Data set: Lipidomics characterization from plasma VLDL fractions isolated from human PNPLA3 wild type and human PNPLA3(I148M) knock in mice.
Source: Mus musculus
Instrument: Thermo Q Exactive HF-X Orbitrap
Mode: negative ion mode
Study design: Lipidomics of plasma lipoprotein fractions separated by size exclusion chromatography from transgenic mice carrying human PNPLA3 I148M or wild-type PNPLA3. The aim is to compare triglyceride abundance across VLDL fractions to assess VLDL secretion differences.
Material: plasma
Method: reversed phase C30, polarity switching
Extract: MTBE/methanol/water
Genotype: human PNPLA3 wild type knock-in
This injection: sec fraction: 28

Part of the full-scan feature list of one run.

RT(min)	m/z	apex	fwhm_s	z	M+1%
23.92	620.8643	9.7e4	19	-	-
23.92	454.4354	8.7e4	21	-	-
23.92	486.9520	8.6e4	12	-	-
23.93	427.1564	1.0e5	15	-	-
23.93	737.5800	7.7e4	9	-	-
23.95	301.5252	9.4e4	13	-	-
23.95	457.1672	7.7e4	6	-	-
23.96	224.8182	1.5e5	5	-	-
23.96	219.0984	9.4e4	12	-	-
23.96	458.8944	9.3e4	31	-	-
23.96	208.0493	9.2e4	14	-	-
23.96	510.8824	8.8e4	7	-	-
23.96	267.0105	7.3e4	18	-	-
23.98	514.9216	9.3e4	11	-	-
23.98	840.9463	9.0e4	7	-	-
23.98	247.7956	8.7e4	6	-	-
23.99	702.5885	1.1e5	13	-	-
23.99	863.8420	8.0e4	9	-	-
23.99	341.1587	7.5e4	9	-	-
24.00	225.8969	1.1e5	8	-	-
24.00	508.8940	8.8e4	7	-	-
24.02	346.8723	3.1e5	5	-	-
24.02	250.9644	8.7e4	19	-	-
24.02	264.9344	8.2e4	10	-	-
24.02	286.1162	8.1e4	13	-	-
24.05	511.4737	9.9e4	26	-	-
24.05	468.4512	9.2e4	9	-	-
24.07	262.1236	1.2e5	13	-	-
24.07	399.9601	1.0e5	8	-	-
24.07	248.8263	9.6e4	16	-	-
24.07	565.5569	8.6e4	29	-	-
24.08	230.9861	2.7e5	139	-	-
24.08	852.9650	9.9e4	6	-	-
24.08	556.8712	9.2e4	9	-	-
24.08	386.1297	8.6e4	5	-	-
24.08	521.9146	8.0e4	5	-	-
24.09	494.9705	7.3e4	13	-	-
24.11	249.1178	1.1e5	57	-	-
24.11	593.5884	1.0e5	9	-	-
24.11	544.9666	9.8e4	5	-	-
24.11	606.8489	9.5e4	15	-	-
24.11	756.9460	9.0e4	7	-	-
24.11	727.6001	7.4e4	11	-	-
24.12	248.9972	3.3e5	18	-	-
24.12	236.9298	1.4e5	69	-	-
24.12	426.9513	1.1e5	24	-	-
24.12	724.6900	1.1e5	26	-	-
24.14	229.0501	1.4e5	14	-	-
24.14	208.0493	1.1e5	5	-	-
24.14	264.0951	8.9e4	6	-	-
24.15	248.8287	1.2e5	27	-	-
24.15	399.1499	1.1e5	9	-	-
24.15	394.9763	7.8e4	8	-	-
24.15	604.8494	7.5e4	7	-	-
24.17	230.0413	9.9e4	70	-	-
24.17	579.5725	9.2e4	10	-	-
24.17	229.9374	7.9e4	10	-	-
24.18	249.0025	3.2e5	19	-	-
24.20	752.7209	9.0e4	7	-	-
24.20	457.1672	7.3e4	5	-	-
24.21	467.9482	1.2e5	40	-	-
24.21	542.4858	8.5e4	8	-	-
24.21	333.9383	7.8e4	22	-	-
24.23	248.7299	1.3e5	77	-	-
24.23	269.1399	1.1e5	11	-	-
24.23	225.8969	1.0e5	11	-	-
24.23	213.0990	8.6e4	14	-	-
24.23	620.8637	7.9e4	6	-	-
24.24	510.8824	9.5e4	24	-	-
24.24	625.5770	7.8e4	5	-	-
24.24	303.1316	7.5e4	17	-	-
24.25	492.8560	7.2e4	7	-	-
24.27	246.1212	1.2e5	18	-	-
24.27	439.8889	1.0e5	33	-	-
24.27	308.9159	8.1e4	7	-	-
24.28	247.0940	1.0e5	17	-	-
24.28	327.0927	8.9e4	10	-	-
24.28	713.6215	8.8e4	15	-	-
24.28	276.1036	8.1e4	14	-	-
24.28	212.9877	7.9e4	5	-	-
24.30	253.0891	1.2e5	10	-	-
24.30	250.1596	8.4e4	17	-	-
24.30	314.1089	8.1e4	6	-	-
24.31	262.0751	2.8e5	5	-	-
24.31	346.8721	2.4e5	6	-	-
24.31	557.8342	1.6e5	6	-	-
24.31	258.9163	8.4e4	4	-	-
24.33	248.9388	2.5e5	10	-	-
24.33	325.0341	1.0e5	13	-	-
24.33	551.5415	8.4e4	13	-	-
24.33	202.9179	8.0e4	21	-	-
24.34	348.8702	2.0e5	6	-	-
24.34	292.0902	1.2e5	60	-	-
24.34	286.1160	9.7e4	7	-	-
24.34	458.8945	9.5e4	17	-	-
24.36	498.7848	1.9e5	5	-	-
24.36	798.6071	1.5e5	23	-	-
24.36	668.6274	1.4e5	98	-	-
24.36	249.2137	1.1e5	12	-	-
24.36	315.0821	1.1e5	10	-	-
24.36	317.0825	8.9e4	15	-	-
24.37	724.6893	9.7e4	7	-	-
24.37	522.9097	8.1e4	8	-	-
24.39	248.9446	3.5e5	11	-	-
24.39	224.8145	1.7e5	24	-	-
24.39	500.9065	1.1e5	71	-	-
24.39	544.9672	1.1e5	17	-	-
24.39	427.1561	9.6e4	17	-	-
24.39	1011.8731	8.7e4	5	-	-
24.40	454.4351	1.1e5	10	-	-
24.40	620.8648	8.7e4	12	-	-
24.40	219.0984	8.7e4	5	-	-
24.40	514.9213	8.6e4	14	-	-
24.40	514.4548	8.0e4	27	-	-
24.41	484.9548	1.2e5	39	-	-
24.41	247.7953	8.4e4	10	-	-
24.43	331.1127	1.1e5	10	-	-
24.43	262.1237	1.1e5	24	-	-
24.43	341.1081	9.9e4	6	-	-
24.43	269.1399	9.8e4	13	-	-
24.44	253.0892	9.1e4	17	-	-
24.46	426.9513	1.1e5	14	-	-
24.46	486.4235	1.0e5	43	-	-
24.46	334.9975	8.5e4	9	-	-
24.46	572.8873	8.4e4	4	-	-
24.46	383.3533	7.5e4	12	-	-
24.47	249.0062	3.5e5	12	-	-
24.47	557.8338	1.3e5	6	-	-
24.47	511.4736	1.3e5	31	-	-
24.47	371.1686	1.0e5	47	-	-
24.47	362.8761	9.9e4	11	-	-
24.47	262.9895	9.3e4	6	-	-
24.47	384.0837	9.2e4	19	-	-
24.49	348.8699	1.9e5	5	-	-
24.49	588.8347	7.6e4	5	-	-
24.50	230.0413	1.1e5	17	-	-
24.50	710.6502	8.0e4	22	-	-
24.52	257.1255	1.3e5	21	-	-
24.52	852.9642	1.0e5	27	-	-
24.52	586.9026	9.6e4	8	-	-
24.52	229.1075	7.7e4	8	-	-
24.52	622.8613	7.5e4	8	-	-
24.53	249.1497	9.0e4	6	-	-
24.55	482.4663	1.0e5	6	-	-
24.55	267.0104	9.9e4	7	-	-
24.55	579.5730	9.5e4	6	-	-
24.56	247.0940	9.8e4	14	-	-
24.58	224.8169	1.9e5	36	-	-
24.58	250.1594	9.8e4	5	-	-
24.59	397.3689	1.6e5	25	-	-
24.59	696.6587	1.2e5	45	-	-
24.59	264.9344	1.1e5	16	-	-
24.59	247.7952	8.4e4	5	-	-
24.59	510.8819	7.4e4	4	-	-
24.60	249.0017	2.7e5	10	-	-
24.60	249.0095	1.8e5	6	-	-
24.60	314.1088	1.1e5	18	-	-
24.60	539.5047	1.1e5	12	-	-
24.60	472.9358	1.0e5	55	-	-
24.60	586.8381	9.5e4	13	-	-
24.60	304.1264	7.7e4	13	-	-
24.62	513.4514	2.7e5	141	-	-
24.63	248.9410	3.5e5	9	-	-
24.63	249.1166	1.1e5	9	-	-
24.63	565.5571	9.3e4	20	-	-
24.63	840.9457	8.3e4	13	-	-
24.63	548.8826	8.2e4	17	-	-
24.63	724.6897	8.2e4	14	-	-
24.65	346.8721	2.2e5	11	-	-
24.65	348.8699	2.0e5	8	-	-
24.65	570.8903	1.2e5	65	-	-
24.65	494.9707	9.4e4	18	-	-
24.65	378.9185	9.3e4	6	-	-
24.65	593.5885	8.9e4	10	-	-
24.65	458.8945	8.7e4	6	-	-
24.66	225.8968	1.1e5	13	-	-
24.66	331.1128	1.1e5	34	-	-
24.66	710.6502	8.9e4	6	-	-
24.66	492.8561	7.3e4	11	-	-
24.68	620.8643	8.0e4	7	-	-
24.68	556.8717	7.9e4	9	-	-
24.69	713.6211	1.1e5	32	-	-
24.69	852.9649	1.1e5	9	-	-
24.69	315.1426	9.3e4	7	-	-
24.71	428.1015	1.4e5	71	-	-
24.71	793.6294	1.2e5	39	-	-
24.71	756.9457	1.1e5	29	-	-
24.71	262.9895	1.1e5	14	-	-
24.71	246.1211	9.5e4	7	-	-
24.71	231.0484	9.0e4	35	-	-
24.71	482.4662	7.6e4	5	-	-
24.71	300.9762	7.5e4	10	-	-
24.72	208.0725	9.1e4	8	-	-
24.74	838.9487	1.5e5	100	-	-
24.74	618.8670	9.5e4	10	-	-
24.75	779.7491	1.3e5	38	-	-
24.75	249.0231	1.2e5	15	-	-
24.75	243.0603	1.2e5	81	-	-
24.75	383.3538	7.8e4	8	-	-
24.75	466.9446	7.4e4	12	-	-
24.76	224.8134	1.5e5	5	-	-
24.76	375.1640	9.4e4	19	-	-
24.76	399.1501	8.1e4	4	-	-
24.78	507.2076	1.9e5	90	-	-
24.78	294.9533	8.6e4	3	-	-
24.79	266.9103	9.2e4	7	-	-
24.81	702.5880	1.2e5	45	-	-
24.81	244.1066	8.1e4	5	-	-
24.82	219.0984	9.6e4	15	-	-
24.82	323.0360	8.8e4	11	-	-
24.84	362.8757	9.8e4	20	-	-
24.84	213.0991	9.7e4	17	-	-
24.84	262.1238	9.2e4	13	-	-
24.84	315.1424	8.1e4	9	-	-
24.85	294.1794	1.2e5	48	-	-
24.85	668.6272	1.2e5	23	-	-
24.85	247.0940	1.0e5	22	-	-
24.85	468.4508	9.8e4	8	-	-
24.85	586.9035	9.1e4	15	-	-
24.85	427.1061	8.5e4	5	-	-
24.87	248.9972	3.3e5	34	-	-
24.87	736.5858	1.1e5	19	-	-
24.87	551.5415	1.1e5	19	-	-
24.88	269.1399	1.5e5	34	-	-
24.88	544.9668	1.1e5	24	-	-
24.88	572.8876	9.4e4	28	-	-
24.88	568.8914	7.5e4	24	-	-
24.90	542.4862	7.5e4	17	-	-
24.90	221.1542	7.5e4	18	-	-
24.91	250.1593	9.0e4	16	-	-
24.91	454.4357	8.0e4	9	-	-
24.93	249.0016	3.2e5	10	-	-
24.93	243.1027	1.1e5	18	-	-
24.93	378.9186	9.2e4	18	-	-
24.95	385.9391	1.2e5	21	-	-
24.95	779.7476	1.1e5	6	-	-
24.95	247.7953	8.5e4	23	-	-
24.97	594.9638	1.3e5	55	-	-
24.98	224.8136	1.7e5	12	-	-
24.98	248.8299	1.2e5	27	-	-
24.98	467.9482	9.5e4	18	-	-
24.98	525.4708	8.1e4	7	-	-
25.01	248.9493	2.9e5	16	-	-
25.01	249.1176	1.2e5	67	-	-
25.01	439.8890	1.1e5	11	-	-
25.01	421.9426	9.1e4	17	-	-
25.03	399.9600	1.2e5	25	-	-
25.04	797.6034	2.5e5	132	-	-
25.04	620.8639	1.3e5	14	-	-
25.04	510.8818	1.0e5	23	-	-
25.04	656.9485	7.8e4	12	-	-
25.06	838.9489	1.5e5	26	-	-
25.06	556.8708	8.6e4	6	-	-
25.06	840.9457	7.9e4	11	-	-
25.07	668.6273	1.2e5	9	-	-
25.07	317.9655	1.2e5	14	-	-
25.07	426.9513	1.0e5	22	-	-
25.09	384.9485	1.5e5	103	-	-
25.09	225.8970	1.4e5	16	-	-
25.09	257.1255	1.1e5	36	-	-
25.09	249.1496	9.5e4	12	-	-
25.09	588.8356	8.8e4	7	-	-
25.10	273.1206	1.3e5	102	-	-
25.10	578.8692	8.8e4	26	-	-
25.10	262.9893	7.4e4	14	-	-
25.10	323.0359	7.3e4	15	-	-
25.11	724.8738	1.3e5	13	-	-
25.13	262.0750	1.9e5	8	-	-
25.13	606.8492	1.1e5	18	-	-
25.13	348.8698	1.1e5	7	-	-
25.13	300.9762	9.8e4	15	-	-
25.13	230.0413	9.1e4	22	-	-
25.13	625.5772	8.6e4	12	-	-
25.13	737.5808	8.0e4	16	-	-
25.13	407.1454	7.7e4	11	-	-
25.13	702.5888	7.5e4	12	-	-
25.14	346.8721	1.5e5	6	-	-
25.14	514.4544	8.6e4	10	-	-
25.14	429.1357	8.5e4	9	-	-
25.16	779.7485	1.2e5	10	-	-
25.17	743.5954	1.4e5	93	-	-
25.17	219.0983	1.1e5	5	-	-
25.19	814.6020	1.6e5	17	-	-
25.19	597.5458	1.4e5	133	-	-
25.19	586.9029	1.2e5	18	-	-
25.19	394.9765	7.5e4	11	-	-
25.19	402.9855	7.3e4	14	-	-
25.20	403.0930	2.1e5	105	-	-
25.20	709.6465	1.5e5	15	-	-
25.20	570.8904	1.4e5	18	-	-
25.20	511.4735	1.0e5	19	-	-
25.20	713.6217	9.6e4	6	-	-
25.20	358.0873	9.3e4	10	-	-
25.20	250.1594	9.0e4	8	-	-
25.22	224.8175	1.8e5	17	-	-
25.22	249.0233	1.2e5	34	-	-
25.23	249.0099	1.6e5	4	-	-
25.23	231.0484	1.2e5	28	-	-
25.23	313.0469	1.1e5	10	-	-
25.23	484.9550	1.0e5	29	-	-
25.23	334.9974	9.4e4	11	-	-
25.23	472.9362	8.8e4	6	-	-
25.23	227.1150	8.0e4	11	-	-
25.23	492.8561	7.8e4	13	-	-
25.23	301.5286	7.8e4	11	-	-
25.25	249.0026	2.7e5	15	-	-
25.25	248.8269	9.4e4	31	-	-
25.25	276.1036	8.8e4	9	-	-
25.25	453.1358	7.6e4	6	-	-
25.25	221.1543	7.5e4	11	-	-
25.25	490.9625	7.3e4	6	-	-
25.26	248.9494	1.9e5	5	-	-
25.26	544.9672	9.1e4	9	-	-
25.28	246.1211	1.2e5	17	-	-
25.28	314.1089	1.1e5	34	-	-
25.28	344.0911	9.7e4	9	-	-
25.28	229.1077	7.9e4	31	-	-
25.29	253.0889	1.6e5	7	-	-
25.30	241.0945	1.3e5	23	-	-
25.30	219.1096	1.0e5	9	-	-
25.32	343.1240	3.5e5	11	-	-
25.32	278.1109	1.4e5	12	-	-
25.32	275.1368	1.1e5	6	-	-
25.32	229.1307	9.5e4	8	-	-
25.32	375.0983	7.8e4	4	-	-
25.33	397.1459	1.9e5	7	-	-
25.33	315.1425	1.8e5	10	-	-
25.33	248.9453	1.7e5	4	-	-
25.33	311.0977	1.6e5	5	-	-
25.33	356.1193	1.4e5	9	-	-
25.33	304.1267	1.3e5	11	-	-
25.33	229.9159	1.3e5	13	-	-
25.33	334.8979	1.1e5	8	-	-
25.33	860.8487	1.1e5	4	-	-
25.33	300.1316	9.7e4	12	-	-
25.33	425.1411	9.4e4	6	-	-
25.35	386.1298	3.0e5	10	-	-
25.35	299.1477	2.8e5	6	-	-
25.35	724.8741	2.3e5	6	-	-
25.35	411.1614	2.0e5	5	-	-
25.35	258.1211	1.7e5	7	-	-
25.35	373.1845	1.7e5	6	-	-
25.35	295.0162	1.5e5	8	-	-
25.35	792.8618	1.4e5	4	-	-
25.35	318.1421	1.2e5	7	-	-
25.35	385.1469	1.2e5	8	-	-
25.35	402.8854	1.1e5	5	-	-
25.35	381.1509	1.1e5	11	-	-
25.35	255.1099	1.1e5	8	-	-
25.35	301.1635	1.0e5	7	-	-
25.35	401.1412	1.0e5	12	-	-
25.35	356.1689	9.1e4	4	-	-
25.35	317.1580	9.0e4	4	-	-
25.35	510.8819	7.7e4	11	-	-
25.35	311.1477	7.6e4	7	-	-
25.35	575.8645	7.6e4	4	-	-
25.36	331.9730	2.7e5	11	-	-
25.36	332.9225	2.3e5	5	-	-
25.36	327.1427	2.3e5	6	-	-
25.36	272.1368	2.3e5	6	-	-
25.36	446.9061	2.2e5	7	-	-
25.36	371.9014	2.2e5	11	-	-
25.36	347.1689	2.0e5	7	-	-
25.36	439.8891	1.8e5	11	-	-
25.36	345.1532	1.7e5	4	-	-
25.36	468.8973	1.7e5	5	-	-
25.36	344.1191	1.7e5	8	-	-
25.36	387.1639	1.6e5	9	-	-
25.36	400.9094	1.6e5	5	-	-
25.36	427.2060	1.6e5	4	-	-
25.36	333.1533	1.6e5	8	-	-
25.36	363.8763	1.4e5	9	-	-
25.36	441.1719	1.3e5	5	-	-
25.36	498.9161	1.3e5	6	-	-
25.36	385.1845	1.2e5	5	-	-
25.36	325.1634	1.2e5	5	-	-
25.36	363.0040	1.2e5	9	-	-
25.36	507.8763	1.2e5	8	-	-
25.36	373.1476	1.2e5	8	-	-
25.36	435.8943	1.2e5	11	-	-
25.36	385.9394	1.1e5	11	-	-
25.36	276.1313	1.1e5	5	-	-
25.36	379.1507	1.1e5	7	-	-
25.36	345.1034	1.0e5	6	-	-
25.36	443.2018	1.0e5	9	-	-
25.36	202.9178	1.0e5	21	-	-
25.36	566.9027	9.9e4	6	-	-
25.36	400.1953	9.7e4	4	-	-
25.36	285.9674	9.7e4	8	-	-
25.36	416.1901	9.5e4	5	-	-
25.36	349.1400	9.4e4	7	-	-
25.36	357.1897	9.4e4	4	-	-
25.36	453.1713	9.2e4	4	-	-
25.36	262.1171	8.9e4	6	-	-
25.36	297.1684	8.3e4	4	-	-
25.36	213.0490	7.8e4	5	-	-
25.36	327.0928	7.6e4	9	-	-
25.36	216.1123	7.5e4	6	-	-
25.38	443.1515	3.3e5	7	-	-
25.38	415.1569	3.1e5	7	-	-
